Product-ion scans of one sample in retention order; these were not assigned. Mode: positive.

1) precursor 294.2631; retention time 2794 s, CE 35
(276.9313 5%) (275.9885 11%) (258.6499 5%) (252.8042 5%) (249.0286 100%) (230.9688 13%) (230.3548 5%) (180.9247 4%)
(123.0449 7%) (121.0042 5%) (101.0235 5%)

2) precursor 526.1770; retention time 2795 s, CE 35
(508.0159 73%) (485.0285 19%) (484.1583 25%) (481.3466 30%) (480.0493 100%) (444.9393 11%) (429.1372 44%) (422.9760 20%)
(420.4810 24%) (380.2365 17%) (365.2407 40%) (185.8645 10%)

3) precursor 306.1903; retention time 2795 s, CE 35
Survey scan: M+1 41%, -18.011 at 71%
(297.2819 5%) (290.1148 3%) (289.1204 87%) (288.2041 100%) (286.3400 3%) (282.8879 5%) (276.1019 6%) (275.0563 3%)
(271.0332 17%) (270.2467 13%) (265.0548 41%) (263.2248 5%) (262.1608 13%) (260.8990 18%) (259.9532 36%) (256.8995 14%)
(249.9630 2%) (248.0797 4%) (244.1904 8%) (242.9969 63%) (232.1293 3%) (224.9313 7%) (220.0256 3%) (217.1154 3%)
(195.0770 3%) (186.9964 25%) (183.1261 7%) (172.9711 3%) (169.0430 24%) (155.0474 5%) (150.1796 7%) (115.1316 13%)
(110.8638 2%) (101.1093 3%) (97.0079 10%) (95.0590 4%)

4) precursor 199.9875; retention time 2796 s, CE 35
(182.1409 3%) (158.9044 100%) (112.0009 3%) (111.0511 2%) (96.9987 3%) (84.0058 4%)

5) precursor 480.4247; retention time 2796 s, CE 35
(472.4148 22%) (464.3327 77%) (463.1975 37%) (462.4011 56%) (460.9966 50%) (457.1835 49%) (445.0629 51%) (444.1494 96%)
(435.4263 82%) (434.3566 40%) (420.1873 53%) (407.0078 37%) (394.3110 17%) (392.3256 49%) (381.0593 100%) (364.3076 31%)
(354.1547 17%) (350.1201 44%) (205.2070 38%) (176.2128 22%) (164.9927 66%) (155.0175 91%)

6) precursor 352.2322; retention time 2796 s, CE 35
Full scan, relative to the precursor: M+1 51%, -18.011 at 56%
(336.8445 4%) (335.1023 6%) (334.1849 100%) (320.2444 3%) (315.8999 8%) (307.2667 4%) (303.2434 3%) (299.0523 4%)
(291.9233 6%) (289.0801 33%) (288.2663 28%) (282.3382 14%) (278.1068 4%) (274.2915 3%) (258.3214 8%) (253.9571 7%)
(250.8171 3%) (243.0135 7%) (242.0939 2%) (234.8247 3%) (230.7771 7%) (182.9291 5%) (179.0972 6%) (172.8417 5%)
(171.0603 6%) (167.1350 4%) (141.0986 2%) (139.0153 6%) (137.0993 3%) (130.9070 19%) (127.0581 3%) (123.0289 21%)
(114.9857 3%) (112.9080 4%) (108.1313 4%)

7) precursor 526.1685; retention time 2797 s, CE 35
(508.1241 100%) (498.4708 9%) (491.0065 49%) (484.7525 39%) (481.3932 20%) (470.5563 14%) (467.3313 14%) (445.1428 13%)
(373.9501 12%)

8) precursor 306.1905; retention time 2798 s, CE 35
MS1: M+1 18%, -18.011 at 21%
(290.7138 5%) (289.0545 100%) (288.1168 54%) (285.3098 11%) (278.1295 9%) (271.1459 17%) (270.2728 17%) (264.8202 21%)
(264.1588 3%) (260.0121 30%) (257.1313 9%) (250.3107 7%) (243.0318 49%) (239.9497 5%) (232.1902 11%) (225.2404 4%)
(221.8655 2%) (216.7765 4%) (215.9043 3%) (214.8454 12%) (196.1139 3%) (195.2163 3%) (186.9931 25%) (185.0984 5%)
(183.0110 11%) (169.0283 28%) (167.1232 3%) (165.1698 12%) (161.0923 2%) (156.9153 3%) (143.0424 11%) (136.9158 3%)
(135.0360 2%) (123.0396 4%) (114.8617 16%) (110.9726 3%)

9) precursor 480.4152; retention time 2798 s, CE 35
(463.4793 78%) (462.7835 23%) (461.9922 100%) (455.3231 31%) (445.0657 25%) (434.3797 57%) (421.2657 16%) (416.7422 26%)
(375.0295 23%) (344.2369 12%) (334.2151 91%) (295.2752 33%) (291.0291 19%) (284.8258 13%) (263.0451 50%) (218.2463 19%)
(203.9806 28%)

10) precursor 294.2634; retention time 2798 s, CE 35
(277.1031 2%) (275.9598 11%) (252.8073 5%) (248.9631 100%) (230.9213 8%) (230.2354 7%) (180.8656 3%) (123.0860 5%)
(100.9364 5%)

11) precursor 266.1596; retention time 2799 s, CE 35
(256.8763 5%) (251.0037 16%) (249.0578 100%) (247.8556 21%) (234.2262 4%) (225.0251 5%) (224.1591 3%) (222.0018 2%)
(166.0352 3%) (164.1877 2%) (96.9719 8%) (79.0375 2%)

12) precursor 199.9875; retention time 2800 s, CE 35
(182.0928 4%) (181.1498 3%) (158.8631 100%) (157.9597 2%) (121.9310 3%) (112.1178 2%) (97.9159 3%)

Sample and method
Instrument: LTQ-FT (Thermo Fisher Scientific)
Sample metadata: a blank or control run
Project: LC-MS analysis of parsley
